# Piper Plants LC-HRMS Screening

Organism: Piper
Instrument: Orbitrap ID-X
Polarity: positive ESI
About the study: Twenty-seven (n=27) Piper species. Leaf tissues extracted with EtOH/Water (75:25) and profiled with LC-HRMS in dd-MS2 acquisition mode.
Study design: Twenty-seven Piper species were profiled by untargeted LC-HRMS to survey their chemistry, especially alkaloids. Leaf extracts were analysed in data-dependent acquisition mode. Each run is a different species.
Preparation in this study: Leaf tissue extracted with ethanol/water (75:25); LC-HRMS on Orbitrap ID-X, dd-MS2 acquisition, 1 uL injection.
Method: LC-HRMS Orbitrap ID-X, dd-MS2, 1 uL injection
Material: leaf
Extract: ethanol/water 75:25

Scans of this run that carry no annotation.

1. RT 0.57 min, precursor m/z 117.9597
58.065	100
59.073	62
59.930	4
76.933	8
94.943	3

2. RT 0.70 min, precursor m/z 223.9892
68.982	6
86.992	4
98.977	22
116.988	70
126.972	9
134.999	93
144.983	33
153.009	12
154.967	6
162.994	98
172.978	30
190.988	100
200.973	8
218.984	26

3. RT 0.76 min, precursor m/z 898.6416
122.924	100
124.923	10
190.912	24
206.886	50
208.884	10
258.899	8
274.873	38
276.872	5
290.847	25
292.845	11

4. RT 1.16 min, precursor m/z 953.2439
214.086	30
230.081	29
242.082	27
258.074	11
260.092	24
278.104	15
296.054	16
298.071	25
334.034	67
352.047	25
367.836	10
532.097	12
542.259	12
547.117	13
557.098	27
565.123	12
575.110	43
593.119	39
611.131	100
714.459	11

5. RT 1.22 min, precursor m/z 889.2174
517.115	4
519.128	4
529.114	6
547.124	100
663.149	4
681.156	4
691.146	15
709.156	30
727.166	13

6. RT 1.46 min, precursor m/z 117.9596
58.065	100
59.073	65
59.930	3
76.933	6

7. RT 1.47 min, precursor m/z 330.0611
82.108	5
91.055	7
137.061	62
138.019	6
161.060	8
169.980	7
185.060	12
200.072	21
202.088	13
210.056	11
212.071	13
213.056	7
228.067	100
230.082	16
238.051	34
242.046	8
256.062	39
266.046	13
274.074	19
284.058	15

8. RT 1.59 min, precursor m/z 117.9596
58.065	100
59.073	63
59.930	3
76.933	7

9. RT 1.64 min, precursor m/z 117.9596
58.065	100
59.073	61
76.933	6

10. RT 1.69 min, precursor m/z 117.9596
58.065	100
59.073	63
59.930	3
76.933	6

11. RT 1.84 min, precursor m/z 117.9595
58.065	100
59.073	63
76.933	7

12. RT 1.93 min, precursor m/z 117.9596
58.065	100
59.073	63
76.933	7

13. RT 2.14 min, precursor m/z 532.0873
97.028	4
102.072	3
185.962	5
225.993	9
235.977	4
244.005	6
249.993	14
259.718	4
263.001	4
264.008	4
268.003	22
271.004	3
271.999	4
272.984	5
273.989	5
275.993	15
277.003	5
280.005	5
289.002	4
292.003	9
294.018	6
302.994	3
304.004	51
322.014	5
339.016	9
340.023	9
370.035	100
370.085	4
444.426	3

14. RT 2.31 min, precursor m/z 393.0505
146.060	7
147.068	8
160.076	100
218.998	11
230.998	7
234.991	12
246.992	5
261.008	18
273.008	8

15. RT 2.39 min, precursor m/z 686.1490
137.059	7
216.979	4
225.992	7
227.000	7
234.990	9
244.002	4
249.992	12
250.999	4
263.000	3
268.003	20
269.010	7
272.984	5
273.992	5
275.994	4
280.003	7
281.010	9
292.003	11
293.009	3
294.018	5
304.003	39
305.009	7
310.013	5
322.013	5
334.013	4
339.015	6
340.023	7
344.033	5
352.023	4
353.031	4
362.043	5
370.034	100
371.041	41
372.043	4

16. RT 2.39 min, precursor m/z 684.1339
137.059	6
225.992	7
235.976	3
249.992	14
264.008	4
268.003	14
273.992	5
277.986	3
281.010	5
292.002	8
302.008	3
304.003	24
310.013	4
312.006	5
313.014	3
314.023	8
322.012	4
324.007	16
326.022	10
334.013	5
339.015	8
340.023	3
342.018	19
344.034	8
352.024	9
360.029	13
368.035	12
369.040	3
370.034	100
371.041	5

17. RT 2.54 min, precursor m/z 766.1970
139.039	55
254.045	26
264.790	8
268.061	55
274.070	15
275.081	9
284.056	19
286.072	10
296.056	84
310.071	11
312.052	10
314.067	77
392.076	13
406.094	17
416.077	14
434.088	100
452.099	29
536.306	11

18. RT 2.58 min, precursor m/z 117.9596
58.065	100
59.073	62
76.933	5

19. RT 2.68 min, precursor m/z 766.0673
119.050	4
147.045	100
157.967	3
191.988	4
218.976	5
219.984	6
245.999	6
259.979	18
260.986	9
272.987	18
275.974	10
277.990	6
278.998	5
285.995	18

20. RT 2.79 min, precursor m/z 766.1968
112.961	4
123.045	3
132.869	5
139.040	57
147.045	8
193.159	4
225.022	6
232.244	5
240.067	6
245.836	5
247.144	4
254.047	22
258.077	6
266.048	5
268.063	55
274.073	20
284.058	10
286.073	13
292.067	8
296.058	83
298.074	7
299.987	5
308.058	8
310.071	9
312.054	10
314.068	85
314.101	7
336.050	7
392.081	12
406.096	16
416.081	15
434.091	100
446.089	10
452.101	34
464.093	5
722.317	6

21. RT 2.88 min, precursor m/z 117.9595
58.065	100
59.073	62
76.933	5

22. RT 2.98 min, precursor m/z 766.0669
119.050	5
144.959	4
147.045	100
157.967	7
173.962	6
174.970	3
191.988	6
217.953	4
218.976	7
219.983	9
233.964	3
233.999	4
245.999	6
259.979	20
260.986	17
261.994	3
272.987	19
275.974	15
277.989	7
278.997	5
285.995	23
305.971	5
365.010	3
392.995	4

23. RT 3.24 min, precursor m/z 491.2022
69.033	5
85.028	8
135.913	4
146.060	10
160.075	14
162.055	40
174.055	75
201.078	6
230.197	4
266.118	9
276.105	6
294.113	38
312.123	100
329.148	9

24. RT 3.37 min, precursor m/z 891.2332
163.039	8
231.065	9
259.060	24
277.071	100
289.071	6
317.065	8
393.097	14
397.092	8
407.076	6
409.092	4
411.108	5
421.092	16
425.087	29
437.087	4
439.102	57
559.123	10

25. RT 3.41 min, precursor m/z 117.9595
58.065	100
59.073	64
76.933	5

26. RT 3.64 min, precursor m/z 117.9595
58.065	100
59.073	61
76.933	4

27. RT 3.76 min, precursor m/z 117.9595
58.065	100
59.073	62
76.933	4

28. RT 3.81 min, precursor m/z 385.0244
123.044	14
132.066	5
167.071	43
177.055	5
194.974	14
205.968	6
209.082	7
217.991	5
221.962	5
223.977	100
224.000	8
237.957	12
241.988	32
246.994	42
265.004	4
271.834	5
314.995	10
343.998	6
353.012	5
369.969	6

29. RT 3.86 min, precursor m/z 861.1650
102.897	4
123.044	7
204.985	7
245.045	11
259.060	12
287.056	100
365.063	11
395.077	34
435.979	8
529.115	8
539.099	19
557.113	15
668.390	7
756.618	7

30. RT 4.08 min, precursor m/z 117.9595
58.065	100
59.073	63
76.933	3

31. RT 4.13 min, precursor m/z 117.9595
58.065	100
59.073	62
76.933	3

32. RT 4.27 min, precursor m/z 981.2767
181.085	13
407.064	8
415.094	4
425.077	8
441.067	3
443.087	32
459.082	5
460.091	4
461.023	3
461.097	100
541.123	3
586.116	3
603.136	4
621.147	4
639.158	10
657.170	44

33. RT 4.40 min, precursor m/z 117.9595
58.065	100
59.073	63
76.933	4

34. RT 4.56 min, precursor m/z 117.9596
58.065	100
59.073	63
76.933	3

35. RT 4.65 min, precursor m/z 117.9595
58.065	100
59.073	64
76.933	4

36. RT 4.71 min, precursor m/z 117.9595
58.065	100
59.073	61
76.933	4

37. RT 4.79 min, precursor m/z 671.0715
118.134	3
177.055	5
257.045	4
287.057	11
328.974	5
341.981	4
342.991	8
343.998	32
345.973	6
346.988	6
389.065	6
407.077	16
442.990	4
450.002	6
452.021	10
459.989	8
460.998	12
462.004	19
463.010	10
478.000	16
479.006	17
492.015	100
504.013	5

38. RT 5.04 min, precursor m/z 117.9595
58.065	100
59.073	61
76.933	4

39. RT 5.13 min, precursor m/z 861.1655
99.068	4
123.044	12
259.059	10
269.046	7
271.060	16
287.056	100
299.056	21
405.058	9
479.574	7
703.032	8
746.885	8

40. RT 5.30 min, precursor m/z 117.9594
58.065	100
59.073	61
76.933	4
